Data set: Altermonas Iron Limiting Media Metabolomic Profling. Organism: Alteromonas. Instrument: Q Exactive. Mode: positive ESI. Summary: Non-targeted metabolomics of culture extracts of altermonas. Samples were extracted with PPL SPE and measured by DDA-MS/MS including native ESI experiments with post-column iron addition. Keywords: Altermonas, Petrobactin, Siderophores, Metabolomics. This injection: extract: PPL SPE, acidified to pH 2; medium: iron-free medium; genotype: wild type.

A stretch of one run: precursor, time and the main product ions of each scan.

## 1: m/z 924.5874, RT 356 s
s (> 30 %): m/z 462.2676, 337.2530
m (10–30 %): m/z 498.2887, 480.2780, 319.2418, 126.0222
w (≤ 10 %): m/z 227.1432, 213.1635, 209.1328, 208.0643

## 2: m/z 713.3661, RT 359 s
s (> 30 %): m/z 651.3302, 369.1861, 337.1596
m (10–30 %): m/z 683.3564, 177.0883
w (≤ 10 %): m/z 413.2121, 261.1070, 207.0990

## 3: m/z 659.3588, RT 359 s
s (> 30 %): m/z 283.1516, 207.0992, 177.0885
m (10–30 %): m/z 163.0730
w (≤ 10 %): m/z 301.1619, 269.1358, 253.1409, 239.1250

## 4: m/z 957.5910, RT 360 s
s (> 30 %): m/z 438.1873, 194.0814
m (10–30 %): m/z 957.5913, 282.1814, 137.0234
w (≤ 10 %): m/z 302.1711, 265.1548, 211.1080

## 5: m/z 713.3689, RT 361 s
s (> 30 %): m/z 683.3571, 651.3303, 369.1859, 337.1595
m (10–30 %): m/z 177.0882
w (≤ 10 %): m/z 463.2679, 413.2103, 207.0992

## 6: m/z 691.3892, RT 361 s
s (> 30 %): m/z 283.1514, 207.0991, 177.0885
m (10–30 %): m/z 163.0728
w (≤ 10 %): m/z 301.1616, 269.1358, 253.1409, 239.1250

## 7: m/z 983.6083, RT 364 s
s (> 30 %): m/z 438.1874, 194.0814
m (10–30 %): m/z 983.6062, 282.1814, 137.0235
w (≤ 10 %): m/z 302.1711, 265.1548

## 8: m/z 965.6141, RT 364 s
s (> 30 %): m/z 462.2678, 414.3009, 337.2526
m (10–30 %): m/z 480.2770, 432.3098, 339.2683, 319.2415, 209.1329, 194.0818, 126.0223

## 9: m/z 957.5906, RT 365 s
s (> 30 %): m/z 438.1876, 194.0815
m (10–30 %): m/z 957.5898, 282.1814, 265.1552, 137.0235

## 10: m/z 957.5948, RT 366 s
s (> 30 %): m/z 438.1874, 194.0815
m (10–30 %): m/z 957.5916, 282.1816, 137.0235
w (≤ 10 %): m/z 265.1550

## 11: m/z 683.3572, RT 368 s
s (> 30 %): m/z 337.1597
m (10–30 %): m/z 683.3568, 369.1860

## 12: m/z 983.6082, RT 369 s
s (> 30 %): m/z 438.1877, 194.0815
m (10–30 %): m/z 983.6029, 282.1813, 265.1556, 137.0234

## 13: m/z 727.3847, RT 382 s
s (> 30 %): m/z 727.3832
m (10–30 %): m/z 337.1584, 177.0883
w (≤ 10 %): m/z 695.3577, 413.2142, 394.4753, 369.1868, 310.1487, 207.1002, 164.0090

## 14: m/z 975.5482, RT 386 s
s (> 30 %): m/z 283.1516, 207.0991, 177.0885
m (10–30 %): m/z 597.3175, 253.1417, 239.1252, 163.0727
w (≤ 10 %): m/z 315.1790, 301.1623, 237.1098

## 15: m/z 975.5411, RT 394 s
s (> 30 %): m/z 283.1516, 207.0992, 177.0886
m (10–30 %): m/z 597.3223, 253.1412
w (≤ 10 %): m/z 377.2155, 301.1613, 239.1249, 163.0725

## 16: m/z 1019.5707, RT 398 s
s (> 30 %): m/z 283.1513, 207.0992, 177.0884
m (10–30 %): m/z 301.1627
w (≤ 10 %): m/z 597.3187, 377.2135, 359.2029, 329.1953, 253.1405

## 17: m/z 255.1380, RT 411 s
s (> 30 %): m/z 255.1381, 214.1636
m (10–30 %): m/z 213.1603, 86.0971
w (≤ 10 %): m/z 240.1146, 214.1273, 186.1687, 169.1422, 141.1470, 87.1005

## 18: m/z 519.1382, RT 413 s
s (> 30 %): m/z 299.0620, 167.0556
m (10–30 %): m/z 344.9767, 283.0302, 281.0517, 149.0450, 91.0580
w (≤ 10 %): m/z 415.0369, 359.0291, 239.0952

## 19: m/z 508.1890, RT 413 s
s (> 30 %): m/z 355.0697, 299.0620, 223.0639
m (10–30 %): m/z 371.1023, 297.0828, 285.0088, 281.0514, 225.0432, 167.0555, 149.0450

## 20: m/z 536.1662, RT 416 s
s (> 30 %): m/z 299.0619
m (10–30 %): m/z 415.0370, 344.9766, 281.0510, 167.0556, 149.0450
w (≤ 10 %): m/z 359.0285, 283.0305, 239.0950, 91.0580

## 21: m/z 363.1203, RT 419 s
s (> 30 %): m/z 175.0344, 161.0186
m (10–30 %): m/z 348.0566, 189.0502, 152.0714, 90.9773
w (≤ 10 %): m/z 247.8333, 243.8132, 143.9673, 77.9479

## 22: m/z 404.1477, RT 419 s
s (> 30 %): m/z 201.1965, 175.0345, 161.0188
m (10–30 %): m/z 363.1201, 219.0414, 159.1170
w (≤ 10 %): m/z 359.3053, 233.0569, 189.0502

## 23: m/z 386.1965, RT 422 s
s (> 30 %): m/z 309.1124, 179.0487, 121.0435
m (10–30 %): m/z 265.1224, 135.0590
w (≤ 10 %): m/z 345.2413, 165.0336, 136.0758

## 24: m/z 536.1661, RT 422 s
s (> 30 %): m/z 299.0619
m (10–30 %): m/z 415.0368, 344.9766, 281.0510, 167.0556, 149.0450
w (≤ 10 %): m/z 359.0285, 283.0305, 239.0952, 91.0579

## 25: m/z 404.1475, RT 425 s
s (> 30 %): m/z 175.0344, 161.0188
m (10–30 %): m/z 363.1201, 219.0413, 136.0760
w (≤ 10 %): m/z 233.0571, 189.0500

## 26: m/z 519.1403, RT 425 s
s (> 30 %): m/z 299.0621, 167.0556
m (10–30 %): m/z 344.9772, 283.0303, 281.0515, 149.0450, 91.0580
w (≤ 10 %): m/z 415.0375, 359.0280, 239.0948

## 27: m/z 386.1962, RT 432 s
s (> 30 %): m/z 309.1119, 265.1223, 179.0489, 136.0762, 135.0591, 121.0436
m (10–30 %): m/z 165.0338
w (≤ 10 %): m/z 374.6894, 209.0197, 164.8498

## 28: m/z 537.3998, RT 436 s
s (> 30 %): m/z 537.3974, 300.0626, 299.0623
m (10–30 %): m/z 167.0556
w (≤ 10 %): m/z 416.0388, 345.9775, 281.0528, 168.0564, 149.0453, 91.0582

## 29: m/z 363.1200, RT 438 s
s (> 30 %): m/z 175.0344, 161.0186, 149.0237
m (10–30 %): m/z 158.9643, 90.9774
w (≤ 10 %): m/z 348.0530, 309.8278, 225.9550, 219.0417

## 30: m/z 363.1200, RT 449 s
s (> 30 %): m/z 175.0343, 161.0183, 158.9644, 90.9774
m (10–30 %): m/z 226.9509, 76.8964
w (≤ 10 %): m/z 77.8955, 76.9001

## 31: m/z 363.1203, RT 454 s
s (> 30 %): m/z 175.0345, 161.0188, 158.9644, 90.9773
m (10–30 %): m/z 226.9510
w (≤ 10 %): m/z 81.0934, 76.9170, 76.9029, 76.8992

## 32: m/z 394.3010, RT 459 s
s (> 30 %): m/z 394.3014
m (10–30 %): m/z 151.0285, 150.0268
w (≤ 10 %): m/z 283.9205, 281.1719, 169.0385, 152.0314, 149.0234, 118.1276, 86.0276

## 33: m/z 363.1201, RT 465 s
s (> 30 %): m/z 175.0344, 161.0187, 90.9773
m (10–30 %): m/z 158.9644
w (≤ 10 %): m/z 226.9517, 219.0413

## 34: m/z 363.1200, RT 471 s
s (> 30 %): m/z 175.0344, 161.0187, 90.9774
m (10–30 %): m/z 219.0409, 158.9642
w (≤ 10 %): m/z 363.1198, 233.0579, 226.9525, 189.0499

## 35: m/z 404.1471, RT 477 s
s (> 30 %): m/z 175.0344, 161.0187
m (10–30 %): m/z 363.1201, 219.0414
w (≤ 10 %): m/z 233.0568, 189.0497

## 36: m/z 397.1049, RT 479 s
s (> 30 %): m/z 209.0189, 161.0188
m (10–30 %): m/z 267.0410
w (≤ 10 %): m/z 397.1039, 379.3137, 223.0346, 88.9788

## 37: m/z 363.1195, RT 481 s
s (> 30 %): m/z 175.0342, 161.0189, 158.9639, 90.9772
m (10–30 %): m/z 219.0419
w (≤ 10 %): m/z 233.0557, 226.9510, 93.8904, 91.9253, 84.0867

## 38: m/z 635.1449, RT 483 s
s (> 30 %): m/z 635.1462
m (10–30 %): m/z 494.4321
w (≤ 10 %): m/z 543.6924, 441.2524, 175.8471, 96.0271, 76.9114

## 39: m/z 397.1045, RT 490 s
s (> 30 %): m/z 209.0190, 161.0188
m (10–30 %): m/z 379.3132, 307.6769
w (≤ 10 %): m/z 267.0404, 239.9239, 88.9786, 76.9131

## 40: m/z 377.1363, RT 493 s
s (> 30 %): m/z 175.0344
m (10–30 %): m/z 233.0564
w (≤ 10 %): m/z 307.6870, 189.0496, 176.0386, 88.9790, 76.9156, 76.9119

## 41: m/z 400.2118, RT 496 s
s (> 30 %): m/z 323.1278, 179.0487, 135.0589
m (10–30 %): m/z 279.1380
w (≤ 10 %): m/z 193.0645

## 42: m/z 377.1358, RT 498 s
s (> 30 %): m/z 175.0343
m (10–30 %): m/z 307.6899, 76.9163
w (≤ 10 %): m/z 233.0578, 187.9147, 174.0609, 119.8930, 105.8728, 101.0478, 76.9124

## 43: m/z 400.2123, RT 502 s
s (> 30 %): m/z 323.1276, 179.0488, 135.0590
m (10–30 %): m/z 279.1376
w (≤ 10 %): m/z 193.0645

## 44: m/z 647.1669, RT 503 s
s (> 30 %): m/z 647.1664
m (10–30 %): m/z 76.9126
w (≤ 10 %): m/z 320.6537, 289.0665, 213.2501, 104.0059, 81.0069, 76.9163

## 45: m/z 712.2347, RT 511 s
s (> 30 %): m/z 571.4700, 164.0085, 120.9666
m (10–30 %): m/z 669.4505, 644.2059, 549.4893
w (≤ 10 %): m/z 525.8126, 408.1256, 291.8487, 95.0863

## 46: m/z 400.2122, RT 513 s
s (> 30 %): m/z 323.1274, 279.1372, 179.0488, 135.0590
w (≤ 10 %): m/z 307.6864, 194.2366, 131.0574, 87.9516, 76.9155

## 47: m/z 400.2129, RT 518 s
s (> 30 %): m/z 323.1281, 179.0488, 135.0591
m (10–30 %): m/z 279.1379
w (≤ 10 %): m/z 307.7007, 307.6696, 153.0524, 76.9187, 76.9152, 76.9109

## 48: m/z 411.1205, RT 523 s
s (> 30 %): m/z 209.0188, 175.0343
m (10–30 %): m/z 366.3749, 284.2943, 267.0421, 88.9786
w (≤ 10 %): m/z 411.1198, 307.6737, 275.1329, 189.0503

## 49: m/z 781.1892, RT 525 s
s (> 30 %): m/z 781.1888
m (10–30 %): m/z 164.0083, 120.9664
w (≤ 10 %): m/z 776.0553, 667.0237, 307.7092, 307.6797, 76.9175, 76.9138, 76.9100

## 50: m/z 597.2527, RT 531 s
s (> 30 %): m/z 574.2347, 556.2247, 538.2134, 520.2037, 518.1884
m (10–30 %): m/z 597.2514, 516.1715, 255.9782
w (≤ 10 %): m/z 579.2408, 337.1468

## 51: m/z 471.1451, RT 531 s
s (> 30 %): m/z 379.1075, 361.0968, 249.0443, 215.0579, 203.0387, 191.0215, 175.0074, 156.9969, 140.0007, 131.0005

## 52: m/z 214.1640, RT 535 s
s (> 30 %): m/z 149.9406, 131.9301
m (10–30 %): m/z 214.1636, 178.9909, 172.9566, 155.9749, 141.1470, 125.9645, 90.9039
w (≤ 10 %): m/z 86.0971

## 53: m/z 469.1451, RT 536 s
s (> 30 %): m/z 377.1071, 359.0966, 275.0386, 166.9811, 148.9706, 146.9911
m (10–30 %): m/z 261.0230, 249.0597, 231.0490, 173.0262

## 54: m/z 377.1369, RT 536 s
s (> 30 %): m/z 175.0344
m (10–30 %): m/z 313.1069, 84.9603
w (≤ 10 %): m/z 377.1377, 331.1175, 295.0958, 285.1111, 233.0573, 189.0501, 88.9786

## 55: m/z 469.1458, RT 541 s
s (> 30 %): m/z 377.1072, 359.0964, 275.0387, 148.9706, 146.9911
m (10–30 %): m/z 261.0229, 231.0487, 173.0263, 166.9810, 162.9862

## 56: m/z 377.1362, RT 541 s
s (> 30 %): m/z 313.1073, 175.0344
m (10–30 %): m/z 233.0568, 84.9605
w (≤ 10 %): m/z 377.1347, 331.1177, 269.0571, 189.0503
